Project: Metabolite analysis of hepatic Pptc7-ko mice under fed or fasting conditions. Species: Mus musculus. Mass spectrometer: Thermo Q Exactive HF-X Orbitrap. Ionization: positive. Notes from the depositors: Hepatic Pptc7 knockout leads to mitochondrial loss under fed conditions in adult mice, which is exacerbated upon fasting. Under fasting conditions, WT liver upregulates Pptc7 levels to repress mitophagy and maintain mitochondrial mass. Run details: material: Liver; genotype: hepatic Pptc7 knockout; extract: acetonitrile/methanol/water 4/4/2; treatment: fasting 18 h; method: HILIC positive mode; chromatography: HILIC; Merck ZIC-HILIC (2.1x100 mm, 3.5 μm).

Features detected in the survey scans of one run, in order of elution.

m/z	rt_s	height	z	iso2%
509.4307	436	1.9e6	-	-
502.2768	436	1.1e6	-	-
148.1118	436	7.1e5	-	-
701.4086	436	7.0e5	1	-
172.1151	436	6.2e5	-	-
534.3026	436	6.1e5	1	-
110.0966	436	5.2e5	-	-
196.1805	436	5.2e5	-	-
176.1278	436	5.1e5	-	-
398.2408	436	4.7e5	-	-
139.1227	436	4.4e5	-	-
184.1329	436	4.4e5	-	-
478.2923	436	4.2e5	-	-
169.1333	436	3.9e5	-	-
275.2770	436	3.8e5	-	-
234.0767	436	3.6e5	-	-
189.9696	436	3.4e5	-	-
950.5038	436	3.3e5	1	-
454.3883	436	1.9e6	1	-
172.0941	436	1.7e6	-	-
376.2585	436	1.7e6	1	-
216.1203	436	1.7e6	1	-
165.1384	436	1.5e6	1	-
107.9670	436	1.4e6	-	-
143.1177	436	1.2e6	-	-
177.1383	436	1.1e6	-	-
288.2891	436	1.0e6	-	-
302.3047	436	6.0e5	-	-
157.1333	436	5.4e5	-	-
197.1645	436	4.9e5	-	-
194.1649	436	4.9e5	-	-
212.1178	436	4.6e5	-	-
170.1285	436	4.5e5	-	-
437.1927	436	4.3e5	-	-
180.1492	436	4.3e5	-	-
480.3079	436	4.2e5	-	-
463.3269	436	3.5e5	-	-
74.0969	437	1.8e6	-	-
115.0867	437	9.2e5	-	-
318.2996	437	7.9e5	1	-
253.2381	437	6.2e5	-	-
206.1207	437	3.7e5	-	-
111.0918	437	1.9e6	-	-
156.1129	437	1.9e6	-	-
148.9932	437	1.5e6	-	-
447.3287	437	6.3e5	-	-
155.1176	437	5.7e5	-	-
123.9407	437	4.5e5	-	-
170.9695	437	3.3e5	-	-
116.1071	438	3.3e6	-	-
452.3727	438	1.5e6	1	-
236.1753	438	7.5e5	-	-
102.0341	438	6.2e5	-	-
151.1227	438	6.0e5	-	-
510.4341	438	5.6e5	-	-
184.0027	438	5.0e5	-	-
94.0454	438	4.4e5	-	-
267.0082	438	4.4e5	-	-
721.5059	438	1.8e6	1	15
454.2917	438	1.6e6	1	-
450.3578	438	8.0e5	1	-
473.2640	438	4.7e5	-	-
260.1465	438	4.3e5	-	-
476.2743	438	3.8e5	-	-
178.0318	438	3.6e5	-	-
190.0448	438	3.3e5	-	-
428.3726	439	3.1e6	1	7
446.3252	439	2.5e6	-	-
414.3569	439	7.8e5	-	-
812.5454	439	3.6e5	-	-
860.6148	439	1.8e6	1	-
790.5730	439	1.5e6	1	-
412.3413	439	9.4e5	-	-
913.5275	439	9.1e5	-	-
862.6275	439	7.4e5	-	-
939.5417	439	5.9e5	-	-
872.5555	440	1.8e6	1	18
852.5484	440	1.4e6	1	-
870.5415	440	1.3e6	1	-
848.6119	440	1.2e6	1	-
818.6034	440	1.2e6	1	-
766.5722	440	1.2e6	1	-
842.5627	440	1.1e6	1	-
831.0652	440	6.4e5	-	-
841.5569	440	6.1e5	-	-
247.0036	440	3.3e5	-	-
818.5641	441	1.8e6	1	-
848.5538	441	1.2e6	1	-
824.6153	441	1.2e6	1	-
864.6194	441	8.8e5	-	-
422.7610	441	7.6e5	2	-
794.6031	442	1.8e6	1	26
826.5322	442	1.6e6	1	-
817.5518	442	1.6e6	2	-
792.5873	442	1.2e6	1	-
910.5495	442	1.1e6	1	-
904.5338	442	7.8e5	-	-
829.0518	442	7.5e5	-	-
819.0631	442	6.7e5	2	-
814.5427	442	5.3e5	-	-
923.5090	442	5.2e5	-	-
792.5511	442	2.5e6	1	-
806.0567	442	1.1e6	1	-
888.5593	442	8.3e5	-	-
816.5479	442	7.7e5	2	-
802.0412	442	5.3e5	-	-
802.5344	443	3.4e6	1	-
768.5880	443	2.2e6	1	-
886.5497	443	1.1e6	1	-
880.5346	443	7.9e5	-	-
410.7608	443	7.2e5	2	-
840.6188	443	6.5e5	-	-
768.5511	443	2.2e6	-	-
795.0643	443	6.7e5	2	-
793.0520	443	6.2e5	-	-
800.6156	444	2.5e6	1	-
794.5646	444	2.3e6	1	-
822.5347	444	2.0e6	1	-
335.2684	444	1.8e6	1	-
824.5519	444	1.7e6	-	-
798.5956	444	1.1e6	1	-
794.0592	444	8.1e5	-	-
794.5059	445	9.5e5	-	-
777.5395	445	2.0e6	2	-
769.5553	445	1.8e6	2	-
782.0550	445	1.4e6	1	-
875.5058	445	1.3e6	1	-
759.9268	445	1.2e6	-	-
788.0271	445	1.0e6	-	-
789.5443	445	4.4e5	1	-
166.0261	445	3.9e5	-	-
856.5372	446	1.8e6	1	24
753.4738	446	1.1e6	-	-
841.5596	446	1.0e6	-	-
140.0104	446	4.3e5	-	-
746.5663	446	3.1e6	1	16
398.7611	446	2.1e6	2	-
771.0606	446	1.4e6	-	-
746.6040	446	7.6e5	1	-
862.5516	447	2.5e6	1	-
781.0510	447	1.9e6	-	-
816.6200	447	1.7e6	1	27
774.5615	447	1.2e6	1	-
840.5595	447	1.1e6	-	-
766.5327	447	7.4e5	-	-
767.5387	447	6.6e5	-	-
770.5068	447	4.9e5	-	-
90.0553	447	3.5e5	-	-
922.5586	447	3.5e5	-	-
752.5198	447	1.9e6	1	-
241.0250	447	1.7e6	-	-
865.5262	447	1.5e6	1	24
172.0941	447	1.1e6	-	-
216.1202	447	6.9e5	-	-
720.5516	447	6.4e5	-	-
240.0273	447	5.9e5	-	-
395.2968	447	5.7e5	-	-
938.5384	447	5.4e5	-	-
253.2381	447	5.1e5	-	-
166.0545	447	4.5e5	-	-
448.2685	447	3.6e5	-	-
718.5367	447	3.4e5	-	-
838.5503	448	7.6e5	1	-
750.5212	448	6.1e5	1	-
158.9720	448	5.5e5	-	-
184.0026	448	4.4e5	-	-
234.1960	448	4.2e5	-	-
704.5200	448	4.2e5	-	-
183.0612	448	4.1e5	-	-
814.5504	448	3.4e5	-	-
200.9963	448	3.1e6	1	14
420.3078	448	1.9e6	1	-
706.5364	448	1.7e6	1	-
100.1123	448	6.8e5	-	-
728.5208	448	5.5e5	-	-
206.0271	448	5.0e5	-	-
364.0158	448	4.7e5	-	-
856.5784	448	4.6e5	-	-
339.0170	448	4.5e5	-	-
139.9876	448	3.8e5	-	-
206.0771	449	3.6e6	1	14
262.9810	449	3.4e6	1	-
664.4559	449	2.7e6	-	-
344.9838	449	2.0e6	1	-
281.9514	449	2.0e6	-	-
685.4345	449	2.0e6	1	12
394.2933	449	1.9e6	-	-
167.0482	449	1.8e6	-	-
247.0034	449	1.8e6	1	-
808.5117	449	1.5e6	1	-
363.9542	449	1.3e6	-	-
304.0074	449	1.2e6	-	-
386.3257	449	1.1e6	-	-
302.1956	449	1.0e6	-	-
240.9750	449	1.0e6	-	-
225.0290	449	9.5e5	-	-
201.0020	449	9.1e5	-	-
139.0177	449	8.8e5	-	-
701.4086	449	7.8e5	1	-
329.0064	449	7.7e5	1	-
263.0309	449	6.9e5	-	-
323.0393	449	6.2e5	1	-
420.9696	449	5.6e5	-	-
379.9931	449	5.4e5	-	-
351.0005	449	4.8e5	-	-
124.0240	449	4.7e5	-	-
278.9549	449	4.5e5	-	-
404.9925	449	3.9e5	-	-
200.0225	449	3.8e5	-	-
382.2941	449	3.7e5	-	-
338.9667	449	3.6e5	-	-
357.9872	449	3.5e5	-	-
418.2917	449	3.5e5	-	-
288.0299	449	3.3e5	-	-
362.9563	449	3.2e5	-	-
190.1256	450	3.3e6	1	4
280.9536	450	7.7e5	-	-
437.1926	450	7.0e5	1	-
185.0210	450	5.9e5	-	-
784.5134	450	5.8e5	-	-
426.9865	450	5.5e5	-	-
297.9906	450	4.6e5	-	-
384.3096	450	3.7e5	-	-
297.9254	450	3.5e5	-	-
140.0015	450	2.2e6	-	-
453.1665	450	5.1e5	1	-
240.1014	450	3.9e5	-	-
726.4622	451	4.0e5	-	-
116.0707	451	1.1e6	-	-
392.2766	451	8.7e5	-	-
836.5422	452	3.7e6	1	-
268.9978	452	2.9e6	1	-
812.5424	452	1.8e6	1	-
858.5220	452	6.7e5	1	-
834.5258	452	6.3e5	-	-
170.1285	452	5.4e5	-	-
651.5337	452	5.2e5	-	-
810.5245	452	4.7e5	-	-
79.9902	453	9.5e5	-	-
368.2788	454	2.4e6	1	-
785.5160	454	3.6e5	-	-
830.4943	454	3.3e5	-	-
389.0098	454	6.5e5	-	-
152.0564	455	6.4e5	-	-
481.2247	456	6.0e5	-	-
227.0764	456	5.4e5	-	-
325.9775	456	4.3e5	-	-
703.5737	457	3.0e6	1	-
342.2632	457	2.4e6	1	-
307.0070	457	1.6e6	1	-
366.2616	457	5.6e5	-	-
284.0033	457	4.5e5	-	-
274.1830	457	4.3e5	-	-
580.3602	457	3.9e5	1	-
174.0383	457	3.9e5	-	-
188.0291	457	4.0e5	-	-
155.1177	458	7.3e5	-	-
370.0037	459	5.5e5	-	-
234.1233	459	5.4e5	-	-
225.0043	459	5.1e5	-	-
167.1176	459	3.3e5	-	-
266.0307	459	3.4e6	1	-
285.0011	459	9.1e5	-	-
115.1231	459	5.7e5	-	-
461.0848	459	4.3e5	1	-
650.4378	459	3.7e5	1	-
198.0580	459	3.5e5	-	-
107.9670	460	1.1e6	-	-
143.1177	460	9.3e5	-	-
247.1661	460	9.1e5	-	-
246.9952	460	6.2e5	-	-
291.0211	460	5.3e5	-	-
231.0212	460	3.6e6	1	-
164.9922	460	3.3e6	1	9
351.0331	460	2.1e6	1	-
250.0532	460	1.9e6	1	14
310.0566	460	1.4e6	1	-
357.0500	460	1.3e6	1	-
433.0360	460	8.6e5	1	-
395.0593	460	7.3e5	-	-
196.1441	460	6.8e5	-	-
236.1753	460	6.6e5	-	-
233.9957	460	6.5e5	-	-
291.0296	460	6.4e5	-	-
294.0792	460	6.4e5	-	-
401.0763	460	4.8e5	-	-
379.0819	460	4.8e5	-	-
162.0085	460	4.0e5	-	-
328.0292	460	3.9e5	-	-
209.0267	460	3.6e5	-	-
249.0941	460	3.3e5	-	-
112.0871	461	1.1e6	-	-
335.0556	461	9.7e5	-	-
398.2408	461	6.4e5	-	-
477.0624	461	6.3e5	-	-
455.0679	461	3.9e5	-	-
471.0454	461	3.6e5	-	-
545.4071	462	2.4e6	1	33
572.4260	462	1.0e6	1	-
586.4416	462	8.5e5	2	-
665.4592	462	7.0e5	-	-
146.1173	462	5.3e5	-	-
454.3884	462	2.2e6	1	-
313.0240	462	1.2e6	1	-
179.0349	462	9.1e5	-	-
124.0869	462	8.7e5	-	-
111.0918	463	2.0e6	-	-
820.5987	463	5.0e5	1	-
87.0921	463	2.6e6	-	-
123.1168	463	3.8e5	-	-
440.3723	463	3.3e5	-	-
452.3726	464	2.1e6	1	-
450.3581	464	1.3e6	1	-
344.9837	464	6.1e5	-	-
389.2653	465	8.3e5	-	-
530.3420	465	5.0e5	-	-
112.0507	465	2.7e6	-	-
244.0923	465	1.7e6	1	-
464.3129	465	5.3e5	-	-
248.1677	465	4.0e5	-	-
188.0539	466	3.2e6	1	-
266.0742	466	1.6e6	1	-
387.2497	466	1.4e6	1	-
302.1452	466	7.7e5	-	-
374.9942	466	5.8e5	-	-
528.3265	466	5.4e5	-	-
241.0490	466	5.1e5	-	-
462.2969	466	4.4e5	-	-
414.3569	466	3.2e6	1	-
412.3412	466	3.1e6	1	-
117.0547	466	5.6e5	-	-
681.4822	466	4.7e5	-	-
796.5235	467	1.7e6	1	30
299.0083	467	1.1e6	-	-
224.1250	467	9.0e5	-	-
292.9914	467	8.8e5	-	-
862.5529	467	8.1e5	-	-
438.2973	467	7.9e5	-	-
444.3080	467	6.4e5	1	-
504.3258	467	6.1e5	-	-
844.5232	467	5.7e5	-	-
300.2772	467	4.0e5	2	-
307.0244	467	3.9e5	-	-
410.3256	467	3.9e5	-	-
74.0969	467	2.2e6	-	-
811.6670	467	1.1e6	1	-
835.6646	467	1.1e6	1	24
124.0869	467	1.1e6	-	-
148.9932	467	9.7e5	-	-
247.0160	467	9.4e5	-	-
236.0375	467	9.3e5	1	-
474.2670	467	7.9e5	1	-
329.0186	467	7.7e5	-	-
341.2680	467	7.1e5	-	-
548.2733	467	6.9e5	1	-
400.8599	467	6.5e5	-	-
363.2498	467	6.0e5	-	-
799.6674	467	5.3e5	1	-
399.8158	467	5.2e5	-	-
599.5471	467	5.0e5	-	-
256.2993	467	4.5e5	-	-
398.8403	467	3.3e5	-	-
316.2476	468	2.3e6	1	-
524.2738	468	5.6e5	-	-
361.2345	468	4.6e5	-	-
801.6821	468	4.1e5	1	-
436.2815	468	3.6e5	-	-
211.0120	468	3.4e5	-	-
502.2918	468	3.0e6	1	-
382.2942	468	2.5e6	1	-
150.9765	468	1.6e6	-	-
785.6511	468	1.2e6	1	-
418.2915	468	1.1e6	1	-
84.0642	468	4.5e5	-	-
809.6490	468	4.1e5	-	-
176.0291	469	3.6e6	1	-
495.4146	469	2.2e6	1	-
248.2109	469	2.1e6	2	-
787.6668	469	1.4e6	1	13
384.3100	469	1.4e6	1	-
323.0018	469	7.0e5	-	-
168.1492	469	6.6e5	-	-
314.2318	469	6.0e5	-	-
202.1798	469	4.4e5	-	-
568.3387	470	3.6e6	1	8
392.2770	470	3.5e6	1	-
473.2638	470	2.7e6	-	-
252.0150	470	1.3e6	-	-
217.0055	470	1.1e6	-	-
590.3205	470	9.5e5	1	-
225.2069	470	6.3e5	-	-
97.0763	470	4.9e5	-	-
468.3678	470	4.8e5	-	-
708.5105	470	4.2e5	-	-
482.3233	470	3.5e6	1	-
480.3077	470	2.2e6	1	-
504.3055	470	6.8e5	-	-
165.0550	470	5.9e5	-	-
318.2996	470	5.3e5	-	-
759.6318	470	4.3e5	1	-
